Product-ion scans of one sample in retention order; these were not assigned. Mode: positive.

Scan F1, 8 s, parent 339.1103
105.033 8
163.076 7
215.025 5
252.921 3
258.965 12
264.925 3
290.899 7
295.918 6
308.902 5
313.933 6
337.105 100
339.114 6

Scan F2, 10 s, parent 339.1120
105.033 8
163.078 9
197.012 4
198.997 3
258.965 11
260.916 6
276.976 3
278.918 3
286.931 3
290.901 7
295.916 3
296.914 4
300.897 3
308.904 6
314.927 5
337.106 100

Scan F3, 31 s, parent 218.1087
84.079 22
105.034 61
115.007 22
122.058 100
137.060 93
141.023 22
146.065 46
149.013 23
156.035 47
156.140 23
162.067 28
173.014 34
174.044 34
179.002 44
197.012 73
198.996 28
215.024 95
218.107 50

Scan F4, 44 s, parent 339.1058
105.035 14
157.083 75
163.076 12
179.012 22
189.042 7
191.058 7
197.021 14
203.020 7
204.099 8
204.992 7
207.056 13
209.128 10
219.055 11
223.002 11
237.064 8
241.013 21
258.961 8
337.105 100

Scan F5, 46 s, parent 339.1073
105.032 14
157.084 46
163.073 7
165.057 4
179.012 10
189.044 6
197.023 17
205.039 8
207.056 5
209.073 4
209.127 7
219.055 4
223.001 8
237.071 4
241.014 20
258.965 7
285.062 5
337.104 100

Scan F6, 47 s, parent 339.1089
105.034 10
157.084 33
160.999 8
163.075 6
188.070 5
191.025 5
197.025 9
207.058 9
209.075 6
215.020 6
219.054 5
231.054 5
241.016 5
257.036 5
258.964 10
260.916 5
337.105 100
339.112 8

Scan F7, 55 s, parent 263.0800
118.047 5
125.096 3
127.052 5
129.022 2
144.065 2
145.016 3
162.080 2
171.085 18
173.047 4
179.000 2
180.089 6
191.059 3
199.065 7
217.075 17
218.077 5
234.954 2
235.083 3
261.131 100

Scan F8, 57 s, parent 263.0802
118.046 8
125.096 4
127.052 3
144.061 4
155.037 3
159.031 3
171.087 15
172.087 4
173.048 5
180.091 7
191.058 3
199.063 8
200.067 3
217.074 21
218.077 4
234.952 3
235.084 3
261.131 100

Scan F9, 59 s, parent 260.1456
107.086 5
118.046 23
125.096 8
127.051 15
144.062 15
151.070 8
155.038 6
159.031 5
162.080 16
171.086 100
177.045 5
180.091 52
181.054 6
191.058 6
199.064 30
217.075 58
234.951 11
235.085 11

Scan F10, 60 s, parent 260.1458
118.046 28
125.096 7
127.051 15
144.062 15
151.070 9
155.039 7
159.032 7
162.080 11
171.085 100
173.048 7
180.091 56
181.053 8
191.060 7
199.064 28
217.074 63
234.951 18
235.084 13
252.957 6

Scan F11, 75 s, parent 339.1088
105.034 10
161.061 5
163.074 10
179.067 4
181.086 10
183.100 17
198.995 5
203.060 6
215.056 4
229.039 7
247.047 5
258.958 9
267.052 4
305.185 5
323.195 4
337.103 100
337.174 4
339.108 4

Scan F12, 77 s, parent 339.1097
105.033 10
139.037 6
163.076 8
181.082 6
183.101 13
185.051 4
198.995 4
215.020 6
217.077 5
229.038 4
247.049 6
255.054 5
258.963 6
276.975 4
294.913 3
295.918 4
337.103 100
339.112 5

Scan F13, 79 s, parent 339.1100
105.034 10
139.037 3
179.005 3
181.084 4
183.100 15
185.047 5
197.008 5
203.057 3
215.024 3
227.020 4
233.066 4
243.051 3
245.068 4
258.963 9
263.015 5
290.898 4
337.105 100
339.111 4

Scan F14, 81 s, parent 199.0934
86.096 7
91.056 7
105.033 17
106.990 7
116.974 5
120.953 11
138.962 20
140.961 7
156.974 35
158.969 23
174.002 8
174.984 100
175.988 9
176.980 69
179.001 7
192.986 6
194.991 32
197.018 6

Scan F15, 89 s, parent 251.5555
98.974 8
123.043 4
128.986 10
139.038 26
174.984 7
178.086 5
179.003 7
183.029 5
197.012 7
198.930 11
209.013 10
215.024 5
216.940 17
227.021 12
234.951 100
235.950 8
236.946 6
245.033 9

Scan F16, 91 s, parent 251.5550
110.976 7
123.044 12
139.038 27
147.045 9
161.054 6
169.049 5
174.983 5
189.050 6
197.010 10
198.929 8
209.012 8
215.025 9
216.940 18
227.022 11
234.950 100
235.952 6
239.060 5
245.033 10

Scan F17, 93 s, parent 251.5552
84.959 7
110.975 9
128.984 7
139.039 25
163.026 6
172.996 6
174.984 12
179.000 10
197.011 7
198.931 15
209.014 8
215.022 14
216.940 17
227.021 11
234.951 100
235.953 7
236.949 8
245.031 9

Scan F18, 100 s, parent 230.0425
105.033 15
118.063 5
130.063 14
141.053 7
143.072 31
144.080 13
146.060 10
154.064 14
156.078 6
157.088 12
158.096 100
159.097 9
167.073 5
168.080 33
169.084 7
188.070 7
197.012 9
215.022 11

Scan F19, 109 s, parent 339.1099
105.032 10
163.076 7
169.051 5
179.002 3
185.083 3
193.134 4
199.029 6
217.036 4
225.009 3
235.049 3
258.962 9
261.032 11
269.923 3
277.030 7
290.898 4
305.023 7
323.158 3
337.103 100

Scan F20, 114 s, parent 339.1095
105.030 10
163.075 7
169.051 3
198.993 4
199.028 4
215.003 3
217.035 7
235.047 5
240.950 5
258.961 8
261.031 6
290.900 6
305.024 5
308.904 5
337.104 100
337.198 4
339.111 6

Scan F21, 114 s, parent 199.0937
95.048 9
105.041 10
125.001 11
137.106 24
138.964 15
140.960 12
155.038 10
156.973 29
158.969 33
169.012 9
174.982 100
176.979 69
179.116 9
181.018 11
189.041 10
192.986 11
194.990 33
197.012 20

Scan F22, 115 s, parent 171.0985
68.997 31
78.998 5
84.958 7
88.950 8
111.007 100
126.030 27
129.021 6
133.979 9
134.941 6
141.053 25
142.985 7
152.954 8

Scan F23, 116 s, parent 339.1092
105.031 14
158.100 4
217.039 7
221.045 4
235.050 5
248.937 4
258.963 11
261.028 5
277.028 4
290.895 4
305.032 5
308.903 4
337.103 100
339.110 4

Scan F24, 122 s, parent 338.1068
105.034 20
137.058 13
181.049 13
203.061 19
215.021 27
233.969 10
258.959 11
276.907 12
294.917 43
296.916 10
312.929 42
338.106 100

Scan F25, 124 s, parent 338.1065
149.062 13
185.078 15
198.994 12
203.059 16
215.022 12
258.958 18
259.045 11
276.905 20
276.974 11
285.063 12
287.039 13
290.892 18
294.914 38
295.918 16
308.898 13
312.929 32
314.918 10
338.107 100

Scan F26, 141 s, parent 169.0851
56.967 6
81.067 8
84.959 100
91.053 8
102.014 6
102.969 20
125.000 5
125.057 11
142.050 8
145.018 6
149.059 14
152.953 6
167.071 10

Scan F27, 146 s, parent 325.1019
98.974 8
153.051 17
164.143 9
181.047 8
197.010 18
214.010 10
215.018 11
229.037 13
237.003 12
255.017 15
273.027 32
274.028 10
291.037 100
292.038 9
309.047 16
309.179 9
323.114 9
323.144 56

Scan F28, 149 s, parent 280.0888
92.049 37
93.052 5
108.043 58
109.047 5
110.059 4
122.071 8
124.086 100
125.089 9
153.054 8
154.061 5
156.010 50
157.013 5
169.049 5
185.081 8
186.032 15
204.042 59
205.045 8
213.112 18

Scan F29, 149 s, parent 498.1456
153.054 22
170.057 8
185.079 100
186.082 9
194.057 5
197.079 6
209.079 9
227.090 7
237.031 5
251.123 10
259.065 7
268.070 6
281.098 5
283.150 6
301.072 8
317.081 8
337.100 9
403.089 7

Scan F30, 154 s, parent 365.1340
158.994 3
180.043 4
183.027 3
217.069 6
243.054 4
245.092 3
261.062 5
275.107 5
303.108 4
305.155 33
306.157 6
307.042 3
317.033 3
335.048 8
347.166 19
353.056 8
363.159 100
365.136 32

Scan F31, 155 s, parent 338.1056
98.972 18
107.047 24
167.069 20
179.071 18
181.050 19
183.080 22
215.018 25
217.075 22
258.961 21
274.145 20
276.906 17
276.972 20
279.089 26
294.914 25
312.928 24
321.181 21
336.174 29
338.108 100

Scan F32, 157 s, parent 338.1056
167.068 24
178.084 25
179.072 24
183.077 38
192.061 22
199.063 23
203.054 28
217.077 55
243.051 41
258.962 49
261.063 45
274.141 21
279.092 24
294.914 49
312.925 46
319.196 24
321.182 23
338.107 100

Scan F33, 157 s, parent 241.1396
105.033 14
116.988 13
126.053 20
152.130 13
153.022 22
165.135 11
171.032 15
181.051 14
184.170 15
189.041 14
195.148 17
199.063 29
215.061 17
217.074 62
225.042 18
233.067 15
235.080 10
241.140 100

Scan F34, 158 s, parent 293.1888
81.067 13
84.081 10
99.043 12
102.090 45
123.116 51
145.049 60
146.053 7
150.091 8
197.011 7
202.106 100
203.107 10
204.042 8
228.123 12
241.036 8
243.052 8
261.064 9
275.136 9
293.185 8

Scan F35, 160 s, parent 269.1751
105.033 19
133.099 23
145.100 17
147.116 21
177.041 22
193.130 17
195.053 29
197.010 19
199.062 35
207.144 22
215.021 25
217.073 53
233.162 32
249.156 19
251.173 100
261.064 17
267.120 46
267.156 65

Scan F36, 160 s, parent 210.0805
84.960 9
95.052 6
104.956 7
105.033 36
149.059 17
151.062 100
152.068 21
156.973 16
164.070 10
165.079 6
166.960 5
174.984 52
176.981 9
180.040 6
184.970 19
198.053 5
199.061 8
208.132 53

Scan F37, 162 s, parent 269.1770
81.069 18
105.032 14
122.083 16
149.098 12
159.034 15
177.043 18
193.134 21
195.052 21
202.106 14
205.169 13
215.019 14
217.072 12
233.163 91
234.170 14
249.146 12
251.174 100
267.117 24
267.156 31

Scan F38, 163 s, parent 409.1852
109.027 3
124.038 5
141.054 2
177.005 3
203.051 2
217.071 2
233.074 3
237.107 2
241.071 2
268.080 3
271.089 2
323.195 2
370.880 3
391.190 58
392.193 15
406.209 3
407.186 39
409.188 100

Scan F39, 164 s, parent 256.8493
81.068 26
84.080 17
84.961 6
99.042 7
102.090 100
105.033 8
123.116 40
128.106 7
145.049 39
159.091 8
184.167 9
202.104 41
215.022 6
216.941 14
234.950 64
237.158 8
248.937 7
252.959 15

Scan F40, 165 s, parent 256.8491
81.069 29
84.079 19
85.065 11
95.084 11
98.975 13
102.090 100
103.094 7
116.984 8
123.116 45
128.108 17
145.047 42
169.050 8
202.106 46
216.939 15
234.949 69
236.949 8
237.154 7
252.959 22

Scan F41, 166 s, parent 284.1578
93.068 7
172.059 11
177.138 21
191.153 26
197.048 7
215.020 7
215.055 10
217.075 7
219.147 12
223.142 7
233.068 12
237.158 17
247.142 24
265.140 100
265.189 9
266.141 18
282.137 11
284.155 31

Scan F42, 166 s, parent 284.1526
109.074 6
149.069 5
165.088 5
167.072 5
172.059 6
177.137 6
191.151 7
215.026 5
215.057 12
233.067 19
234.950 5
237.159 7
244.933 6
247.137 6
265.138 100
266.143 16
267.167 5
284.152 32

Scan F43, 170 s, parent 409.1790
223.027 2
241.035 3
349.180 29
350.184 6
391.190 2
407.185 100
409.182 13

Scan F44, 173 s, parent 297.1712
151.124 11
179.116 20
181.048 17
193.043 11
193.132 9
197.010 7
211.142 9
215.022 7
223.025 7
233.164 7
237.029 10
241.036 11
251.174 13
261.158 11
279.168 62
280.170 9
295.152 10
297.172 100

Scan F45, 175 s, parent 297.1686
151.120 5
179.114 5
179.154 5
181.048 9
193.041 7
202.107 4
209.039 5
215.021 5
222.158 5
223.029 6
233.162 15
251.173 6
261.158 28
262.161 5
279.169 53
280.173 7
295.147 7
297.169 100

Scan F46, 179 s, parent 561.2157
213.041 11
231.052 39
232.055 4
249.062 68
250.066 7
387.129 100
388.132 18
389.136 4
405.139 6

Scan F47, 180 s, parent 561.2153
213.041 11
231.052 43
232.056 4
249.062 73
250.066 7
267.072 2
337.101 2
387.129 100
388.132 18
389.137 4
405.139 5

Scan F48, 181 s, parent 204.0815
81.069 7
84.958 7
91.053 10
93.071 6
107.083 10
109.061 6
121.099 7
132.080 7
143.105 100
144.108 10
145.109 5
149.096 8
157.015 8
161.007 6
174.984 8
175.022 6
179.022 6
193.033 6

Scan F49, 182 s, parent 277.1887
110.095 5
120.078 8
132.079 39
133.086 7
134.095 14
138.090 23
145.048 6
150.091 6
156.100 100
157.103 7
160.074 40
178.085 82
179.088 7
202.107 10
217.073 9
231.049 6
234.949 21
252.962 6

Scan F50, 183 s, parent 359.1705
181.052 7
199.062 32
200.065 2
215.057 4
217.073 85
218.076 7
233.068 6
235.083 100
236.087 7
253.094 3
359.171 3

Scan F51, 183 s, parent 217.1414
81.067 16
95.084 21
97.098 16
98.973 13
105.033 21
107.083 17
112.989 15
131.001 70
149.011 64
151.040 13
155.065 16
167.020 37
175.030 16
181.054 24
197.009 30
199.063 100
215.022 21
215.059 14

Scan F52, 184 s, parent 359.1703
181.052 7
199.062 35
200.067 3
215.058 4
217.073 81
218.076 7
233.066 6
235.083 100
236.086 7
253.093 3
359.170 3

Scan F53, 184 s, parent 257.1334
105.033 18
128.105 25
151.017 8
165.138 30
166.144 14
181.052 15
184.167 29
197.011 16
199.063 36
209.163 8
215.022 25
215.057 10
217.072 100
233.068 11
234.947 16
235.083 52
237.194 15
255.112 8

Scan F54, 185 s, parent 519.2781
199.062 12
215.056 6
217.073 42
218.075 3
233.068 9
235.083 100
236.086 10
249.111 2
253.094 3
267.154 2
357.154 9
359.171 88
360.174 17
361.174 2

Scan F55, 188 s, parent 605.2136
167.069 2
187.072 1
249.109 14
250.111 4
251.120 1
291.118 5
320.099 2
337.103 1
365.131 3
445.176 1
477.138 2
495.148 5
496.154 1
521.182 2
590.186 2
602.208 1
602.712 1
605.213 100

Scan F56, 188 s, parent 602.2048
167.068 3
181.048 2
187.073 3
219.099 4
233.116 2
249.110 100
250.113 15
251.122 4
267.118 3
291.117 9
320.097 3
337.101 3
397.120 3
495.148 5
521.181 2
590.190 3
602.206 2

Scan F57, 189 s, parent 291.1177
98.975 10
109.100 10
123.043 20
145.050 13
149.057 10
149.100 12
151.033 10
160.990 21
163.113 9
179.001 52
197.010 76
202.100 16
215.020 100
217.132 12
233.029 18
261.097 24
289.154 12
291.118 93

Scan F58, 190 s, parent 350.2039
81.068 8
84.080 11
99.043 15
102.091 11
115.039 9
123.116 23
143.093 49
145.049 44
151.042 8
156.100 9
159.064 25
202.105 100
203.108 10
216.121 46
228.121 7
245.147 8
261.099 9
324.212 11

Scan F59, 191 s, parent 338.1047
105.032 100
114.090 40
128.107 24
175.118 19
178.084 35
178.999 21
181.047 20
197.011 62
207.146 26
215.021 50
225.156 21
237.157 25
244.151 20
261.094 25
320.181 28
320.227 27
336.216 19
338.104 69

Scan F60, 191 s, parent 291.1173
109.100 32
123.042 30
123.079 12
125.058 12
144.079 16
160.989 20
179.000 51
181.047 21
197.011 63
198.011 13
215.019 100
217.074 13
231.089 13
243.043 15
243.088 15
261.099 35
262.102 12
291.119 94

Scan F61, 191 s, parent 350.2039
102.090 16
123.114 20
128.104 12
143.092 11
145.048 51
151.037 18
159.064 13
202.105 100
207.065 12
207.146 13
216.119 31
225.159 20
228.119 12
229.035 25
239.174 37
243.146 12
261.098 18
348.210 11

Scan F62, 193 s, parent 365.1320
137.058 9
167.068 26
178.999 9
197.009 8
215.020 14
229.072 12
231.089 10
243.095 12
247.082 13
251.087 10
255.089 12
275.076 11
348.223 9
349.155 12
349.201 16
363.134 11
363.180 17
365.133 100

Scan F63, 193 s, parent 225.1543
91.054 12
95.058 7
105.034 8
105.068 8
109.073 12
122.082 22
151.120 11
152.129 20
154.121 7
165.137 25
174.982 18
176.983 8
179.152 95
180.156 8
184.966 10
207.147 100
208.150 7
225.157 25

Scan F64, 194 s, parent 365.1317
105.032 14
137.058 7
151.036 8
167.068 42
181.047 10
229.074 15
243.096 7
247.082 29
273.092 10
275.076 13
345.177 17
347.194 11
348.221 8
349.161 12
349.192 17
351.213 21
363.184 16
365.136 100

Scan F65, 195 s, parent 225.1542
91.054 10
105.067 8
107.085 12
109.073 16
121.064 9
121.099 9
122.084 24
149.096 11
151.120 24
152.128 23
156.971 14
174.984 18
176.979 10
179.153 94
184.967 9
207.147 100
208.151 10
225.157 17

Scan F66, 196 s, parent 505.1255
151.038 2
162.027 5
181.048 30
182.051 5
220.033 3
247.090 2
249.111 3
251.126 2
265.138 5
267.153 6
273.024 2
275.080 3
277.103 2
283.147 2
291.035 6
337.103 4
365.081 3
505.125 100

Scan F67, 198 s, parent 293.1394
133.063 17
145.015 16
161.062 32
163.026 30
174.071 14
181.043 33
189.042 16
196.085 17
197.009 14
207.052 69
215.020 30
233.067 37
249.114 13
251.077 52
271.127 33
277.092 40
291.117 17
293.140 100

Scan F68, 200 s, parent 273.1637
105.031 22
142.064 10
151.070 15
160.073 19
176.982 9
178.999 11
185.046 10
189.039 12
189.076 9
199.062 10
203.056 13
215.020 21
234.948 47
245.069 11
252.956 12
259.119 25
260.121 10
273.164 100

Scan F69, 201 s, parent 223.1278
81.069 21
95.083 16
105.033 31
109.101 19
115.005 15
123.079 20
133.016 13
133.098 14
139.121 13
142.063 16
151.069 30
174.983 19
176.977 19
177.042 14
185.047 34
203.056 45
215.020 20
223.128 100

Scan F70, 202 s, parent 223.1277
79.053 9
81.069 13
93.069 8
105.031 16
105.069 8
109.099 15
123.078 18
133.100 10
142.063 10
151.069 24
151.115 8
159.031 10
160.072 9
176.979 9
185.045 13
203.056 22
215.020 12
223.128 100

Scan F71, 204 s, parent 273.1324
81.069 6
119.034 7
133.058 9
142.063 40
151.068 100
160.074 58
171.029 7
185.046 17
189.042 8
203.056 23
209.045 7
221.067 6
227.057 17
229.073 6
234.949 7
245.066 30
247.082 9
263.078 17

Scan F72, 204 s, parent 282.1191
83.085 6
97.099 20
107.084 8
125.094 29
137.058 11
171.031 14
171.100 9
189.041 17
189.109 14
209.046 15
227.056 50
227.125 17
245.067 100
245.135 11
246.069 8
247.177 7
263.078 52
265.188 9

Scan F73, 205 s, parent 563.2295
227.057 4
245.067 14
263.077 23
264.080 3
267.154 5
301.092 41
302.096 6
319.103 100
320.105 14
321.107 3
563.229 8

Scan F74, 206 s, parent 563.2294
227.056 4
245.066 17
247.091 5
263.077 23
264.081 3
267.153 4
285.124 3
301.092 40
302.095 6
319.102 100
320.106 14
321.108 3
337.101 4
563.233 5

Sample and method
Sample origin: Homo sapiens
Instrument: impact
Sample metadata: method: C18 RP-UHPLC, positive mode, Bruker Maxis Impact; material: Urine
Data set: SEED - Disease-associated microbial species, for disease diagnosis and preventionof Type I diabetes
